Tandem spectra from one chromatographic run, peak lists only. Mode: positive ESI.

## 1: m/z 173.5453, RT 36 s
Very strong (over 50%): m/z 171.0426
Strong (20 to 50%): m/z 150.0117 162.0378
Medium (5 to 20%): m/z 97.0272 118.0222 119.0176 124.9956 132.9529 139.0348 157.0431 162.1833
Weak (up to 5%): m/z 85.0286 108.9948 110.0150 133.0010 138.0302 143.0054

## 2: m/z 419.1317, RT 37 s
Very strong (over 50%): m/z 286.0827 409.1046
Strong (20 to 50%): m/z 85.0297 127.0405 145.0498 203.0260 221.0339 245.0307 263.0417 305.0573 323.0697 409.0677 410.1143
Medium (5 to 20%): m/z 81.0295 124.9935 128.9857 143.0038 161.0107 163.0609 171.0143 236.0647 268.0879 285.0658 301.7271 341.0751 365.0714 396.0012 401.0133

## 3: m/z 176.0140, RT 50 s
Very strong (over 50%): m/z 93.1198 99.0023 131.0049 132.0074 134.0049 150.0162 160.9890
Strong (20 to 50%): m/z 93.0728 106.9833 124.9998 133.0652 157.0805

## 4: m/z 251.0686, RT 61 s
Very strong (over 50%): m/z 251.0709
Strong (20 to 50%): m/z 234.9504
Medium (5 to 20%): m/z 97.9928 123.0709 127.0364 131.0236 146.0606 161.0574 169.0328 169.0870 174.0006 179.0720 191.0603 198.9631 214.0398 220.0129 221.0709 226.9550 227.0068 232.9525 240.0965 246.0639 249.0549

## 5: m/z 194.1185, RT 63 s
Very strong (over 50%): m/z 194.1195
Medium (5 to 20%): m/z 89.0593 135.0431 136.9533 158.9621 170.0412 171.0599 178.9877 182.0548 183.0246 184.0489
Weak (up to 5%): m/z 85.9428 153.0494 170.9700

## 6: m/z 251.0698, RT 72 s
Very strong (over 50%): m/z 251.0704
Strong (20 to 50%): m/z 234.9500
Medium (5 to 20%): m/z 85.0653 113.0012 113.0612 121.0207 130.0564 131.0532 161.0956 163.0272 174.9678 187.9831 191.0560 196.0313 203.9392 208.0620 213.0724 218.9867 219.0214 220.1670 222.0754 226.9538 228.0559 229.0909 233.0774 233.1167 241.0516 249.0647

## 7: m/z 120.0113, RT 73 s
Very strong (over 50%): m/z 120.0128
Strong (20 to 50%): m/z 96.9946
Medium (5 to 20%): m/z 78.9771

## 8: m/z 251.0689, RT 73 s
Very strong (over 50%): m/z 224.9557 234.9519 247.9978
Strong (20 to 50%): m/z 109.1020 111.0461 115.9979 151.0416 152.0396 153.0298 165.0067 174.9833 180.9513 185.9318 186.0315 193.0650 206.0565 210.1464 212.9656 218.0470 225.0738 228.1738 228.9534 231.0343 233.0755 236.9850 237.0351 239.0263 239.0505

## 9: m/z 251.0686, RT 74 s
Very strong (over 50%): m/z 234.9535 251.0709
Strong (20 to 50%): m/z 151.0408
Medium (5 to 20%): m/z 96.0523 111.9725 123.0055 126.0624 137.0624 152.0327 160.0508 163.0785 177.0130 177.0540 185.0085 201.0500 203.1588 207.0336 215.9988 218.0168 222.0525 225.0477 227.0359 229.0902 230.1206 232.0571 238.0892 240.0582 241.0604

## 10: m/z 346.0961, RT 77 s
Very strong (over 50%): m/z 225.0767
Strong (20 to 50%): m/z 183.0674
Medium (5 to 20%): m/z 115.0416 123.0440 147.0451 151.0348 155.0708 181.0843 226.0857 239.0156 273.0962 284.0416 328.1596
Weak (up to 5%): m/z 105.0420 133.0501 149.0508 174.9747 207.0129 236.9823 254.9986 299.0903 314.8346 324.0795 327.1441 332.0968

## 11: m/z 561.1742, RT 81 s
Very strong (over 50%): m/z 188.0713 205.0981
Medium (5 to 20%): m/z 144.0812 146.0610 189.0744 206.1011
Weak (up to 5%): m/z 159.0907 170.0639

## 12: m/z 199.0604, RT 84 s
Very strong (over 50%): m/z 140.0465 174.9748 199.0623
Strong (20 to 50%): m/z 155.0718
Medium (5 to 20%): m/z 92.0018 93.0336 97.0626 123.0249 124.0430 125.0219 135.0036 137.0271 137.0625 141.0557 158.0032 158.9278 167.0412 167.0620 168.0526 170.9625 173.0161 173.0753 175.0334 176.9749 177.0524 181.0524 186.9939 192.9960

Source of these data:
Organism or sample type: Citrus sinensis
Mass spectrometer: maXis 4G
Preparation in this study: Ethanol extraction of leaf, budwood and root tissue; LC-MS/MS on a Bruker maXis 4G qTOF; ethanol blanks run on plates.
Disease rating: 3
Extract: ethanol
Genotype: rootstock Swingle
Material: Roots
Setting: orchard grove
Strain: Hamlin scion
Title: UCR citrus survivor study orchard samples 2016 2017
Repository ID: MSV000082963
